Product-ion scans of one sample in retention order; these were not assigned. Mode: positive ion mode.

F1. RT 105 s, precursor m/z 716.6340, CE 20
59.0501	202
71.0951	999
71.0985	147
89.0603	157
101.0602	307
117.0915	141
133.0860	165
175.1324	57
278.2780	57
293.8087	59
506.2673	64
656.5362	62
695.2778	68

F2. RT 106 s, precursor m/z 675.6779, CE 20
51.0676	252
59.0500	999
63.9373	233
79.9258	238
89.0602	342
101.9017	238
117.0914	981
133.0863	332
133.9680	286
175.1327	299
281.7411	287
296.8391	257
360.2599	273

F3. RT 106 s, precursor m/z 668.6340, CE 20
59.0500	819
91.0024	536
95.1123	575
133.0866	999
138.1343	691
208.1346	633
215.1276	573
268.2119	595
539.2615	619
545.7484	659

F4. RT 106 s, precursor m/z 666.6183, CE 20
57.0346	99
59.0501	999
87.0451	125
89.0607	104
99.0811	104
115.0765	116
117.0913	709
133.0872	134
175.1326	346
233.1747	192
234.1781	117
255.2345	101
265.9573	96
381.1086	112

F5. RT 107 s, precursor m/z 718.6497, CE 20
89.0603	999
133.0865	858
441.1346	763
614.0457	719
632.7498	669

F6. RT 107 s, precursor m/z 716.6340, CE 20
59.0501	730
89.0603	632
101.0602	999
103.0753	206
117.0913	438
133.0862	631
175.1322	329
177.1117	205
180.9939	161
208.0565	195
402.0936	195

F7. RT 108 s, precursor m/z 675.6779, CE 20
59.0501	999
66.9529	255
75.0733	235
83.0352	239
89.0602	453
117.0914	649
118.0952	254
150.9157	265
155.9760	263
263.0342	307
470.9317	255
528.3118	321
645.7770	315

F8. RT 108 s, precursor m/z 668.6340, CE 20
59.0501	999
87.0449	517
117.0914	717
171.8037	522
247.7209	450
255.2316	617
336.9451	581

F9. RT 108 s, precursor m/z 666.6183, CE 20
57.0343	127
59.0501	999
60.0533	136
80.9487	101
115.0753	136
117.0914	663
118.0950	199
133.0861	149
175.1328	288
233.1747	152
343.1347	115
467.6642	98
540.5498	102
550.0386	93
614.2944	113
634.2460	102

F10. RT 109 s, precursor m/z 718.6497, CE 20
133.0862	999
186.9391	392
190.8780	398
198.0361	468
266.0202	425
377.7698	534
458.6603	472
585.8952	472
608.6161	451

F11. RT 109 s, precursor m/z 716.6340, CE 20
57.0344	158
59.0502	643
73.0289	168
83.8949	132
87.0449	192
89.0603	654
101.0602	999
103.0760	205
117.0914	341
133.0858	569
177.1118	231
544.8266	152
660.5099	175

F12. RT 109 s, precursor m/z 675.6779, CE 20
59.0501	196
71.0932	999
71.0973	241
71.0996	156
89.0604	96
107.0442	69
115.0763	70
117.0915	184
125.9359	79
133.0860	72
323.1856	125
324.1875	147
363.8411	74
416.1766	86
433.1834	111
434.1896	94
490.2544	119
528.3066	79

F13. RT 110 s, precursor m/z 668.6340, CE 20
59.0501	731
89.0608	815
133.0863	999
157.0587	585
177.0330	470
199.1324	784
215.1288	840
348.4217	537
494.5614	591
516.6211	573
541.0767	672

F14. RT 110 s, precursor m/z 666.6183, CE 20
57.0347	107
59.0501	999
73.0290	90
89.0604	129
101.0972	111
109.9727	106
115.0761	156
117.0915	759
149.1443	129
175.1329	423
233.1749	172
345.1857	99
557.4684	106
656.2300	93

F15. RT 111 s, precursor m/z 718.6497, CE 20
83.1088	999
88.8653	739
89.0602	995
158.1093	731
299.1574	736
352.9864	705
354.3302	799
692.8145	867

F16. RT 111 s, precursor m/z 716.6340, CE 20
59.0501	750
74.0013	147
89.0605	645
101.0603	999
103.0760	194
117.0913	521
133.0858	840
175.1321	302
177.1127	427
203.8580	172
221.1388	172
309.2774	200
320.1643	201
322.8726	182
413.7461	185

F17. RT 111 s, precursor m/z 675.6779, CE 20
59.0501	999
101.9840	186
117.0912	498
267.1226	570
323.1861	403
324.1892	472
433.1830	321
434.1909	371
449.4565	197
472.2394	365
490.2500	483
528.3022	691

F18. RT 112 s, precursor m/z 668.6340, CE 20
59.0502	148
71.0920	999
71.0965	660
71.0988	286
89.0606	119
199.1335	143
219.1423	95
398.2512	88
536.2761	105

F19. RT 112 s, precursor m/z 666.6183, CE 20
57.0344	120
59.0501	999
79.9024	85
87.0446	106
89.0604	90
103.9815	85
115.0759	98
117.0913	766
133.0864	113
175.1331	285
177.1124	102
216.1938	80
233.1750	144
264.7867	87
346.3206	80
358.1989	86
422.3733	79
455.3688	79
599.1011	91

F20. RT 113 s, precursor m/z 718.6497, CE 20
133.0861	999
236.7429	875
368.3527	864
407.9229	967
526.4918	822

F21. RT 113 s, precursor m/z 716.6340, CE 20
59.0501	686
73.0294	169
87.0449	269
89.0605	901
101.0605	999
117.0913	428
133.0860	905
177.1121	535
309.2784	241
510.0373	158
520.3483	178

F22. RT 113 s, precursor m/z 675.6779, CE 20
59.0501	784
80.0957	255
117.0911	658
175.1334	517
193.0217	266
198.9824	250
267.1229	916
268.1278	348
323.1849	999
324.1897	755
416.1779	637
433.1845	425
434.1882	844
472.2422	379
490.2525	442
527.2946	286
528.3033	987
607.6407	339

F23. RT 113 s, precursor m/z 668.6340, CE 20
59.0502	959
71.9577	649
82.0132	737
188.9396	803
199.1335	999
333.2629	771
361.6566	841
389.8641	790

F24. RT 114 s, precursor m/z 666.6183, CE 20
59.0501	999
70.9360	55
71.0917	628
71.0962	501
71.0982	186
78.1027	64
87.0449	89
109.9385	75
115.0752	73
117.0916	652
175.1328	252
233.1744	148
329.8327	70
605.0171	72

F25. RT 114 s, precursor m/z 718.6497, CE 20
83.7595	194
89.0601	259
94.1908	218
97.7086	999
133.0866	293
142.5082	236
158.7638	222
227.5020	371
281.1114	214

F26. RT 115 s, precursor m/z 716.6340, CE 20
57.0187	87
59.0476	119
59.0499	503
87.0449	115
89.0604	511
101.0602	690
117.0914	297
133.0862	999
177.1124	384
227.2012	138
233.1740	167
257.9738	92
309.2780	103
329.0002	105
503.3082	185

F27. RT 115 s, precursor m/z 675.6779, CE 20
59.0501	652
71.8911	169
117.0918	364
175.1332	283
200.9268	202
202.1637	179
203.8988	198
233.1752	197
267.1234	563
268.1255	241
323.1871	999
323.2222	186
324.1885	899
415.1730	273
416.1769	310
433.1862	513
434.1888	634
472.2412	600
489.2467	260
490.2531	748
527.2970	213
528.3060	927
546.3183	277

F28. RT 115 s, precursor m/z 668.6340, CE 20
59.0502	754
89.0601	435
95.0199	420
117.0917	547
133.0861	615
148.8946	490
184.1540	411
199.1322	999
215.1276	589
409.3340	566
459.1039	447

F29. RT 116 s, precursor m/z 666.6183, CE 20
57.0343	119
59.0022	89
59.0501	999
93.0501	79
115.0760	104
117.0916	804
128.1177	75
175.1331	314
233.1750	224
454.5486	109
455.5129	95
599.8560	86

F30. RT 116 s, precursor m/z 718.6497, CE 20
52.3427	325
53.8214	400
97.7048	999
97.7114	763
133.0865	694
154.6570	372
158.4985	330
213.1876	370
227.5056	724
235.9420	358

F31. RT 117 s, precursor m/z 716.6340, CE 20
59.0501	307
73.0294	78
74.0690	72
87.0448	115
89.0604	566
101.0603	566
109.9173	66
117.0914	236
133.0862	999
175.1334	92
177.1120	408
303.3414	74
309.2772	107
321.1758	81
503.3061	154
564.3788	76
566.4395	93

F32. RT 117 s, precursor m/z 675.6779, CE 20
59.0501	588
115.0763	201
117.0915	379
133.0860	175
155.8895	122
175.1332	290
209.1806	138
267.1232	485
268.1265	334
323.1853	738
324.1898	830
325.2010	174
415.1746	192
416.1762	409
433.1858	481
434.1906	901
471.2417	295
472.2423	555
489.2499	317
490.2524	599
503.7313	160
528.3029	999
546.3214	202

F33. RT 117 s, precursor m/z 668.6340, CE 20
59.0503	939
117.0916	552
199.1332	999
445.5425	508
594.2949	467

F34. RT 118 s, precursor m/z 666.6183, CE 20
59.0501	999
89.0605	184
115.0757	155
117.0912	788
118.0944	125
133.0861	148
175.1330	340
176.1345	102
205.0978	91
214.0911	91
233.1747	176
343.2006	114

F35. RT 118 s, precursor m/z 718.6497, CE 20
81.0668	557
89.0603	858
98.0864	573
133.0865	999
136.0419	659
184.0736	672
257.9892	639
414.3697	665
650.0249	678

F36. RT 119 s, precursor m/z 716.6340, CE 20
59.0501	305
72.9889	51
87.0451	65
89.0603	704
101.0602	393
117.0913	134
133.0862	999
161.1186	59
175.0972	68
175.1329	89
177.1128	493
221.1384	67
239.1496	56
309.2798	81
503.3074	219
509.1623	73
575.2679	63

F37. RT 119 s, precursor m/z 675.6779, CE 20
59.0502	603
70.9915	123
80.9487	133
89.0603	133
117.0914	534
171.2191	106
175.1331	191
251.7928	124
267.1230	532
268.1248	217
274.9399	116
323.1852	999
324.1893	565
415.1734	361
416.1786	433
433.1869	514
434.1907	843
471.2373	261
472.2434	698
489.2508	191
490.2486	570
527.2979	129
528.3090	694
538.0681	111

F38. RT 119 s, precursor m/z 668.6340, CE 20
59.0502	748
76.9036	450
117.0915	521
120.9518	526
188.8148	452
199.1327	999
464.4279	498
491.5386	480

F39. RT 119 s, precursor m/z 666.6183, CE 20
59.0500	999
60.0533	119
115.0760	194
117.0914	495
133.0876	128
175.1330	216
180.9568	106

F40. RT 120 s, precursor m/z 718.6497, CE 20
71.0890	172
71.0939	999
71.0964	195
89.0604	106
133.0862	103
161.1614	57
320.3762	68
380.7414	59
526.5853	68
566.6272	66
648.6164	60

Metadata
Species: Homo sapiens
MS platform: Thermo Q Exactive Plus Orbitrap
This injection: material: adipose tissue; clinical group: obese; depot location: Subcutaneous
Study: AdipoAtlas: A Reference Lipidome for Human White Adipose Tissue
